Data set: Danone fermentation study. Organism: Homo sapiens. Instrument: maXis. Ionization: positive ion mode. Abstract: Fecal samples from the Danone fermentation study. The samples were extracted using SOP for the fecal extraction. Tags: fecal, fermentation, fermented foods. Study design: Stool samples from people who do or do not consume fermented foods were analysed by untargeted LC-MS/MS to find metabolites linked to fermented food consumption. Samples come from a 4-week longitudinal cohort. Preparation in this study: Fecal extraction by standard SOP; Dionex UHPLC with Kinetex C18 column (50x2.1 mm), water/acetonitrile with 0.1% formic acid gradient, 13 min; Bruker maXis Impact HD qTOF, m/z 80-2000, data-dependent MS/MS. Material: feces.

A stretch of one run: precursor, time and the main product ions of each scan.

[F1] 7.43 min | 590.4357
[87.046, 99]
[99.079, 177]
[115.074, 195]
[117.090, 1000]
[118.095, 153]
[142.950, 114]
[146.110, 225]
[157.120, 174]
[159.142, 96]
[175.134, 470]
[204.155, 144]
[233.177, 749]
[292.247, 102]
[397.221, 225]
[409.345, 132]
[410.352, 120]
[426.336, 117]
[481.266, 99]
[493.994, 111]
[525.370, 99]
[587.831, 105]
[588.396, 153]

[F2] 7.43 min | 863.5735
[157.119, 89]
[164.935, 89]
[172.876, 116]
[223.150, 106]
[261.223, 116]
[287.239, 103]
[383.376, 83]
[526.377, 109]
[549.029, 93]
[552.234, 83]
[565.273, 83]
[703.470, 126]
[759.529, 139]
[807.313, 113]
[817.565, 109]
[818.539, 126]
[849.615, 103]
[859.662, 166]
[860.533, 156]
[861.544, 232]
[861.610, 116]
[863.568, 1000]

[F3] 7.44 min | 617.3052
[179.066, 77]
[195.060, 79]
[242.913, 90]
[253.146, 82]
[262.116, 74]
[270.100, 68]
[315.101, 186]
[317.013, 66]
[322.138, 71]
[338.106, 90]
[351.144, 74]
[373.242, 104]
[389.167, 205]
[395.343, 68]
[441.337, 71]
[453.331, 88]
[613.913, 214]
[614.353, 90]
[614.430, 173]
[615.394, 99]
[615.436, 258]
[617.309, 1000]

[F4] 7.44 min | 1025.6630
[195.118, 70]
[226.113, 61]
[337.103, 63]
[348.259, 75]
[420.764, 91]
[485.353, 63]
[509.321, 104]
[533.328, 61]
[549.348, 88]
[637.661, 72]
[801.091, 63]
[884.728, 79]
[888.683, 68]
[971.686, 72]
[979.654, 118]
[980.655, 81]
[1021.109, 61]
[1021.698, 104]
[1021.744, 118]
[1022.661, 129]
[1022.737, 106]
[1025.666, 1000]

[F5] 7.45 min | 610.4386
[111.117, 319]
[117.091, 1000]
[142.948, 259]
[152.995, 241]
[157.105, 276]
[174.137, 233]
[206.140, 250]
[229.087, 250]
[273.198, 259]
[282.196, 440]
[283.215, 319]
[291.226, 302]
[312.903, 241]
[328.697, 224]
[331.218, 328]
[337.091, 224]
[355.068, 267]
[442.312, 284]
[447.330, 241]
[505.339, 491]
[602.430, 336]
[607.434, 328]

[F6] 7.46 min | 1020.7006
[87.042, 326]
[147.011, 125]
[156.108, 163]
[157.100, 125]
[192.077, 158]
[203.133, 179]
[237.138, 125]
[263.102, 136]
[286.150, 136]
[288.885, 120]
[365.133, 212]
[409.282, 163]
[477.005, 120]
[499.319, 120]
[617.321, 147]
[625.380, 141]
[677.381, 125]
[821.289, 141]
[833.397, 120]
[979.641, 201]
[1018.657, 158]
[1020.695, 1000]

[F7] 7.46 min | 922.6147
[213.155, 125]
[247.934, 415]
[248.915, 139]
[250.916, 209]
[317.944, 237]
[319.912, 167]
[319.939, 195]
[339.939, 195]
[342.920, 153]
[375.876, 139]
[411.938, 275]
[451.949, 146]
[453.956, 342]
[565.955, 471]
[566.947, 136]
[655.950, 136]
[677.979, 739]
[678.972, 150]
[789.907, 160]
[789.991, 1000]
[919.606, 185]
[922.611, 526]

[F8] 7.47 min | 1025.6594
[116.082, 38]
[205.093, 43]
[227.129, 40]
[299.109, 40]
[365.144, 43]
[509.350, 40]
[551.302, 69]
[609.418, 41]
[709.203, 50]
[856.887, 48]
[862.055, 41]
[921.519, 53]
[921.622, 45]
[938.591, 51]
[979.669, 99]
[980.561, 48]
[980.650, 48]
[1021.700, 155]
[1022.620, 40]
[1022.717, 71]
[1023.634, 58]
[1025.663, 1000]

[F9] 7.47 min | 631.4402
[109.070, 57]
[149.132, 53]
[155.109, 55]
[161.096, 53]
[210.206, 57]
[233.143, 57]
[235.215, 55]
[292.028, 68]
[302.936, 47]
[305.146, 66]
[344.939, 47]
[357.214, 49]
[359.106, 64]
[402.936, 49]
[421.231, 47]
[441.353, 85]
[448.229, 59]
[471.285, 79]
[481.281, 59]
[629.348, 89]
[629.440, 64]
[631.440, 1000]

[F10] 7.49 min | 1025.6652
[88.045, 53]
[204.134, 51]
[214.183, 62]
[227.128, 53]
[239.193, 56]
[338.117, 56]
[461.294, 51]
[473.203, 77]
[543.339, 51]
[551.320, 68]
[565.368, 53]
[567.380, 81]
[715.518, 53]
[766.347, 68]
[933.631, 71]
[980.330, 53]
[1006.472, 51]
[1021.702, 68]
[1022.487, 64]
[1022.720, 51]
[1023.648, 68]
[1025.664, 1000]

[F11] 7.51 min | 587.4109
[79.062, 37]
[137.105, 66]
[142.950, 44]
[166.131, 38]
[178.129, 35]
[193.127, 42]
[204.153, 78]
[204.897, 41]
[219.106, 44]
[223.169, 45]
[233.169, 35]
[262.201, 38]
[283.177, 35]
[328.409, 42]
[389.243, 41]
[487.364, 40]
[487.395, 62]
[568.483, 42]
[573.398, 38]
[585.354, 49]
[585.439, 51]
[587.414, 1000]

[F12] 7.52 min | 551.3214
[81.069, 26]
[83.082, 30]
[89.057, 35]
[99.046, 24]
[101.063, 25]
[121.070, 31]
[151.116, 29]
[234.119, 25]
[268.309, 24]
[288.921, 43]
[337.119, 62]
[409.776, 43]
[421.186, 36]
[449.250, 31]
[451.281, 38]
[477.257, 33]
[505.219, 38]
[548.393, 36]
[548.994, 25]
[549.311, 35]
[549.366, 34]
[551.323, 1000]

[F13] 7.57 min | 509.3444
[89.059, 69]
[100.074, 90]
[107.087, 108]
[121.063, 69]
[147.083, 115]
[169.121, 64]
[177.112, 77]
[258.919, 62]
[279.201, 72]
[282.283, 64]
[283.168, 67]
[299.232, 74]
[345.254, 59]
[355.238, 74]
[385.220, 64]
[468.072, 72]
[493.409, 282]
[506.352, 92]
[507.231, 72]
[507.275, 100]
[507.359, 67]
[509.340, 1000]

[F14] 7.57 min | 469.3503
[82.075, 68]
[85.027, 63]
[109.067, 61]
[109.102, 66]
[147.113, 117]
[171.116, 61]
[175.100, 95]
[183.121, 83]
[189.162, 68]
[211.099, 61]
[239.110, 78]
[287.210, 95]
[326.304, 81]
[425.340, 117]
[448.413, 63]
[453.104, 63]
[453.337, 146]
[466.251, 95]
[466.436, 100]
[466.531, 1000]
[467.536, 747]
[469.352, 315]

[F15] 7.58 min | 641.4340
[81.030, 46]
[83.085, 56]
[117.089, 131]
[121.060, 48]
[147.103, 49]
[149.059, 61]
[173.135, 59]
[175.098, 62]
[186.123, 74]
[215.153, 90]
[273.183, 102]
[303.183, 46]
[317.232, 46]
[328.280, 49]
[337.112, 70]
[360.263, 49]
[371.234, 56]
[619.483, 56]
[625.407, 70]
[630.941, 84]
[639.454, 128]
[641.434, 1000]

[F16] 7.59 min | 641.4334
[99.079, 66]
[117.092, 67]
[157.105, 24]
[175.130, 30]
[186.126, 75]
[203.076, 23]
[215.146, 56]
[233.161, 25]
[244.167, 51]
[273.191, 26]
[291.215, 36]
[313.194, 35]
[315.294, 24]
[325.206, 67]
[331.241, 50]
[337.104, 51]
[448.310, 33]
[487.508, 26]
[529.359, 26]
[638.952, 86]
[639.463, 61]
[641.437, 1000]

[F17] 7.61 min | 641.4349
[117.093, 66]
[175.124, 44]
[186.124, 141]
[206.141, 23]
[215.144, 38]
[233.173, 25]
[244.162, 30]
[273.184, 31]
[291.186, 31]
[291.221, 28]
[313.284, 41]
[324.143, 23]
[325.205, 68]
[337.105, 30]
[389.246, 31]
[505.336, 22]
[621.419, 29]
[622.451, 26]
[630.447, 25]
[638.961, 98]
[639.441, 44]
[641.436, 1000]

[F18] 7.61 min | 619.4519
[77.045, 116]
[87.042, 131]
[108.070, 100]
[108.088, 128]
[117.091, 872]
[135.108, 88]
[145.063, 91]
[175.134, 1000]
[176.134, 156]
[204.156, 531]
[233.183, 216]
[234.920, 144]
[262.195, 131]
[291.159, 100]
[305.152, 144]
[398.032, 122]
[533.394, 94]
[555.385, 97]
[575.367, 106]
[617.377, 116]
[617.440, 162]
[619.457, 162]

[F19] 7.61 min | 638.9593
[108.079, 180]
[117.091, 1000]
[175.132, 268]
[186.100, 191]
[211.882, 169]
[233.175, 169]
[244.164, 224]
[253.028, 175]
[273.188, 328]
[311.297, 208]
[325.196, 536]
[331.225, 268]
[411.327, 186]
[487.325, 202]
[563.375, 208]
[621.430, 301]
[630.464, 197]
[630.925, 268]
[635.493, 421]
[636.394, 208]
[636.428, 279]
[638.963, 240]

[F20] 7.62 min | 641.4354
[99.082, 21]
[117.091, 88]
[159.137, 18]
[175.134, 67]
[183.037, 18]
[186.125, 58]
[215.147, 89]
[233.171, 28]
[244.163, 42]
[273.185, 74]
[325.212, 19]
[331.215, 32]
[337.107, 24]
[338.105, 21]
[389.243, 23]
[621.418, 19]
[630.451, 30]
[630.961, 20]
[638.417, 21]
[638.951, 88]
[639.461, 70]
[641.435, 1000]

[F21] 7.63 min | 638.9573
[99.081, 517]
[117.092, 394]
[159.035, 271]
[175.136, 279]
[215.147, 1000]
[223.090, 279]
[233.184, 295]
[244.163, 598]
[302.211, 434]
[313.198, 279]
[325.199, 295]
[331.194, 344]
[331.227, 271]
[337.095, 500]
[389.252, 279]
[621.421, 328]
[630.447, 762]
[630.956, 279]
[635.473, 394]
[636.487, 377]
[637.404, 410]
[638.960, 951]

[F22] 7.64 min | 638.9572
[101.101, 313]
[115.076, 365]
[117.092, 939]
[186.118, 461]
[215.146, 1000]
[233.174, 522]
[244.028, 304]
[244.166, 957]
[255.164, 330]
[291.220, 374]
[302.711, 435]
[325.200, 513]
[331.229, 496]
[337.100, 539]
[338.114, 330]
[389.232, 322]
[389.261, 452]
[447.089, 304]
[621.422, 583]
[630.437, 426]
[636.510, 322]
[637.399, 504]

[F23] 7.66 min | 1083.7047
[87.042, 90]
[93.068, 43]
[133.065, 48]
[145.098, 37]
[233.071, 53]
[273.066, 40]
[338.108, 62]
[364.821, 38]
[405.199, 46]
[411.011, 43]
[531.932, 43]
[561.370, 38]
[1019.018, 37]
[1037.679, 125]
[1038.707, 75]
[1039.708, 56]
[1079.598, 51]
[1079.743, 101]
[1080.479, 42]
[1080.723, 48]
[1080.778, 37]
[1083.701, 1000]

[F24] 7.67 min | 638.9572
[115.076, 474]
[117.088, 680]
[157.105, 1000]
[175.134, 825]
[197.117, 340]
[200.119, 433]
[233.173, 546]
[243.152, 526]
[244.161, 443]
[325.202, 546]
[389.268, 330]
[479.316, 381]
[503.329, 485]
[505.331, 423]
[551.428, 381]
[564.370, 330]
[625.456, 361]
[630.455, 412]
[635.434, 608]
[637.363, 361]
[637.455, 619]
[638.956, 680]

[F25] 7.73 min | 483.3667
[80.059, 88]
[99.080, 94]
[101.072, 71]
[124.936, 74]
[125.096, 156]
[147.107, 91]
[155.183, 71]
[189.107, 116]
[228.976, 74]
[242.128, 105]
[261.107, 74]
[297.133, 94]
[337.108, 74]
[427.384, 114]
[445.308, 74]
[445.364, 65]
[464.373, 71]
[480.557, 145]
[481.336, 94]
[481.523, 85]
[481.563, 145]
[483.369, 1000]

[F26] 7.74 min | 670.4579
[81.031, 78]
[101.071, 82]
[117.092, 122]
[153.003, 64]
[158.965, 64]
[163.108, 73]
[186.128, 141]
[231.034, 78]
[233.078, 59]
[233.153, 64]
[235.159, 71]
[311.286, 89]
[325.142, 82]
[415.228, 78]
[451.274, 75]
[467.320, 66]
[667.506, 129]
[667.935, 127]
[668.363, 120]
[668.485, 132]
[668.529, 87]
[670.458, 1000]

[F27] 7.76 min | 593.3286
[85.100, 115]
[87.043, 84]
[101.058, 135]
[115.075, 96]
[131.092, 93]
[163.106, 73]
[203.129, 81]
[207.133, 101]
[216.919, 79]
[218.147, 67]
[236.150, 70]
[287.176, 84]
[310.318, 70]
[389.140, 96]
[441.303, 104]
[498.263, 73]
[537.265, 79]
[538.257, 96]
[567.320, 76]
[591.323, 73]
[591.421, 129]
[593.327, 1000]

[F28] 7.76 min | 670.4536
[81.032, 68]
[117.090, 76]
[175.140, 72]
[211.094, 85]
[215.137, 161]
[227.124, 63]
[233.190, 74]
[273.181, 70]
[337.087, 70]
[365.139, 82]
[399.200, 70]
[520.183, 68]
[531.288, 74]
[640.332, 74]
[646.496, 95]
[659.966, 80]
[660.429, 74]
[667.454, 99]
[667.515, 102]
[667.976, 110]
[668.481, 110]
[670.456, 1000]

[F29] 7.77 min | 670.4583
[81.033, 30]
[99.079, 44]
[101.096, 28]
[158.126, 28]
[175.130, 33]
[196.119, 28]
[211.998, 28]
[215.147, 65]
[273.196, 28]
[301.185, 29]
[302.205, 34]
[311.299, 35]
[325.032, 27]
[365.114, 30]
[424.352, 31]
[621.398, 28]
[657.497, 30]
[659.490, 33]
[667.458, 74]
[667.969, 64]
[668.490, 101]
[670.459, 1000]

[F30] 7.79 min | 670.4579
[77.061, 19]
[117.092, 45]
[175.133, 30]
[186.122, 24]
[215.145, 62]
[233.176, 19]
[244.164, 23]
[253.195, 19]
[273.189, 36]
[309.243, 18]
[325.209, 17]
[331.229, 20]
[349.782, 17]
[563.379, 19]
[577.838, 19]
[659.970, 55]
[667.459, 32]
[667.513, 33]
[667.981, 62]
[668.416, 39]
[668.482, 71]
[670.458, 1000]
